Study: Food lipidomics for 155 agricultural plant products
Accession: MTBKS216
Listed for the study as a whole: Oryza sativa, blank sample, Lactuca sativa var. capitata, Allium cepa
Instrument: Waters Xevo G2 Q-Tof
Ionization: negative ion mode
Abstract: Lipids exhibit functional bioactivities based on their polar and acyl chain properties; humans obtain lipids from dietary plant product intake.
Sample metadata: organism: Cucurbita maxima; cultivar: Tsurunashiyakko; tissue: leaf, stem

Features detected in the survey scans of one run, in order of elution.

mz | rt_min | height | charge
203.940 | 13.95 | 3.0e2 | -
146.941 | 13.95 | 2.2e2 | -
178.979 | 13.95 | 4.3e2 | -
278.740 | 13.95 | 3.1e2 | -
230.768 | 13.95 | 2.3e2 | -
142.881 | 13.97 | 3.6e2 | -
123.058 | 13.97 | 3.5e2 | -
160.843 | 13.97 | 3.6e2 | -
669.452 | 13.97 | 3.4e2 | -
162.840 | 13.98 | 3.4e2 | -
234.758 | 13.98 | 3.3e2 | -
210.950 | 13.98 | 5.8e2 | -
298.999 | 13.98 | 2.2e2 | -
234.764 | 13.99 | 5.8e2 | -
109.042 | 13.99 | 5.6e2 | -
150.067 | 13.99 | 2.5e2 | -
221.847 | 13.99 | 2.5e2 | -
276.746 | 14.00 | 3.2e2 | -
203.938 | 14.00 | 2.2e2 | -
174.959 | 14.00 | 2.0e2 | -
205.939 | 14.01 | 3.1e2 | -
197.813 | 14.01 | 2.2e2 | -
180.838 | 14.02 | 6.5e2 | -
278.739 | 14.02 | 3.6e2 | -
320.715 | 14.02 | 3.1e2 | -
144.883 | 14.03 | 5.0e2 | -
691.440 | 14.03 | 2.2e2 | -
187.868 | 14.03 | 2.2e2 | -
236.757 | 14.03 | 2.9e2 | -
180.841 | 14.04 | 8.0e2 | -
221.841 | 14.05 | 2.8e2 | -
252.998 | 14.05 | 2.6e2 | -
166.909 | 14.05 | 2.8e2 | -
178.979 | 14.05 | 2.3e2 | -
184.917 | 14.05 | 1.9e2 | -
136.863 | 14.05 | 4.0e2 | -
189.858 | 14.06 | 2.1e2 | -
134.864 | 14.07 | 6.9e2 | -
341.046 | 14.08 | 3.9e2 | -
102.950 | 14.08 | 2.3e2 | -
210.899 | 14.08 | 2.2e2 | -
143.864 | 14.08 | 3.3e2 | -
187.861 | 14.08 | 3.0e2 | -
219.847 | 14.08 | 2.7e2 | -
106.040 | 14.08 | 2.9e2 | -
221.804 | 14.08 | 2.5e2 | -
206.975 | 14.08 | 2.4e2 | -
162.840 | 14.09 | 3.3e2 | -
141.869 | 14.09 | 2.4e2 | -
669.455 | 14.09 | 4.2e2 | -
230.764 | 14.10 | 2.7e2 | -
180.838 | 14.11 | 6.0e2 | -
278.739 | 14.11 | 3.3e2 | -
276.745 | 14.12 | 3.2e2 | -
205.938 | 14.12 | 3.2e2 | -
232.762 | 14.12 | 4.4e2 | -
322.716 | 14.12 | 4.2e2 | -
137.009 | 14.13 | 2.8e2 | -
219.848 | 14.13 | 2.3e2 | -
160.837 | 14.13 | 2.0e2 | -
320.717 | 14.14 | 3.0e2 | -
168.886 | 14.14 | 2.2e2 | -
166.906 | 14.14 | 3.2e2 | -
295.043 | 14.15 | 2.1e2 | -
107.025 | 14.15 | 1.9e2 | -
162.839 | 14.15 | 3.6e2 | -
691.441 | 14.16 | 2.3e2 | -
256.960 | 14.16 | 2.2e2 | -
320.722 | 14.17 | 2.6e2 | -
125.902 | 14.18 | 4.5e2 | -
183.017 | 14.18 | 4.2e2 | -
184.916 | 14.18 | 3.4e2 | -
189.862 | 14.18 | 2.7e2 | -
278.743 | 14.18 | 3.2e2 | -
142.882 | 14.18 | 4.0e2 | -
166.909 | 14.19 | 3.2e2 | -
109.044 | 14.20 | 4.8e2 | -
187.866 | 14.20 | 5.8e2 | -
197.806 | 14.20 | 3.5e2 | -
162.842 | 14.20 | 3.2e2 | -
136.864 | 14.21 | 4.6e2 | -
221.845 | 14.21 | 2.1e2 | -
160.845 | 14.21 | 5.1e2 | -
144.882 | 14.22 | 3.0e2 | -
109.040 | 14.22 | 6.4e2 | -
174.958 | 14.22 | 4.4e2 | -
276.743 | 14.23 | 4.5e2 | -
320.709 | 14.23 | 2.9e2 | -
210.950 | 14.23 | 6.5e2 | -
144.880 | 14.23 | 3.5e2 | -
206.971 | 14.24 | 2.8e2 | -
341.047 | 14.25 | 3.4e2 | -
166.909 | 14.26 | 4.7e2 | -
195.810 | 14.26 | 3.0e2 | -
221.842 | 14.26 | 3.5e2 | -
671.472 | 14.26 | 1.9e2 | -
320.721 | 14.27 | 2.8e2 | -
164.834 | 14.27 | 2.1e2 | -
197.805 | 14.28 | 3.6e2 | -
324.713 | 14.28 | 2.0e2 | -
232.765 | 14.28 | 3.8e2 | -
234.760 | 14.28 | 2.0e2 | -
187.860 | 14.29 | 4.0e2 | -
142.881 | 14.29 | 2.3e2 | -
141.869 | 14.29 | 2.2e2 | -
295.045 | 14.29 | 3.0e2 | -
195.812 | 14.29 | 3.0e2 | -
230.765 | 14.30 | 2.4e2 | -
276.738 | 14.31 | 3.4e2 | -
252.994 | 14.31 | 3.1e2 | -
318.716 | 14.31 | 2.2e2 | -
206.973 | 14.32 | 3.5e2 | -
187.862 | 14.32 | 3.2e2 | -
180.837 | 14.33 | 6.2e2 | -
182.954 | 14.33 | 2.4e2 | -
137.007 | 14.33 | 2.1e2 | -
230.758 | 14.33 | 3.7e2 | -
166.908 | 14.33 | 2.5e2 | -
322.715 | 14.34 | 3.7e2 | -
274.742 | 14.34 | 2.2e2 | -
219.850 | 14.34 | 4.8e2 | -
669.453 | 14.34 | 3.7e2 | -
670.453 | 14.34 | 3.3e2 | -
276.744 | 14.35 | 3.1e2 | -
180.840 | 14.35 | 7.8e2 | -
341.058 | 14.35 | 2.8e2 | -
203.943 | 14.35 | 2.4e2 | -
221.842 | 14.37 | 3.1e2 | -
669.436 | 14.37 | 2.8e2 | -
322.708 | 14.37 | 2.2e2 | -
182.924 | 14.37 | 5.6e2 | -
162.838 | 14.37 | 4.5e2 | -
106.038 | 14.37 | 2.2e2 | -
137.005 | 14.37 | 2.9e2 | -
143.864 | 14.37 | 2.1e2 | -
136.857 | 14.38 | 6.8e2 | -
146.938 | 14.38 | 2.4e2 | -
168.906 | 14.39 | 2.6e2 | -
136.862 | 14.39 | 4.9e2 | -
142.884 | 14.39 | 2.0e2 | -
182.920 | 14.40 | 7.4e2 | -
195.813 | 14.40 | 4.1e2 | -
144.881 | 14.40 | 3.2e2 | -
162.843 | 14.41 | 4.9e2 | -
669.452 | 14.42 | 2.5e2 | -
234.762 | 14.42 | 2.8e2 | -
221.843 | 14.43 | 4.9e2 | -
299.003 | 14.43 | 3.6e2 | -
210.947 | 14.44 | 4.5e2 | -
162.836 | 14.44 | 2.3e2 | -
132.871 | 14.44 | 4.6e2 | -
130.968 | 14.45 | 2.5e2 | -
197.806 | 14.46 | 3.5e2 | -
125.875 | 14.46 | 3.1e2 | -
141.866 | 14.46 | 2.9e2 | -
219.849 | 14.47 | 3.5e2 | -
123.058 | 14.47 | 2.2e2 | -
106.041 | 14.48 | 2.5e2 | -
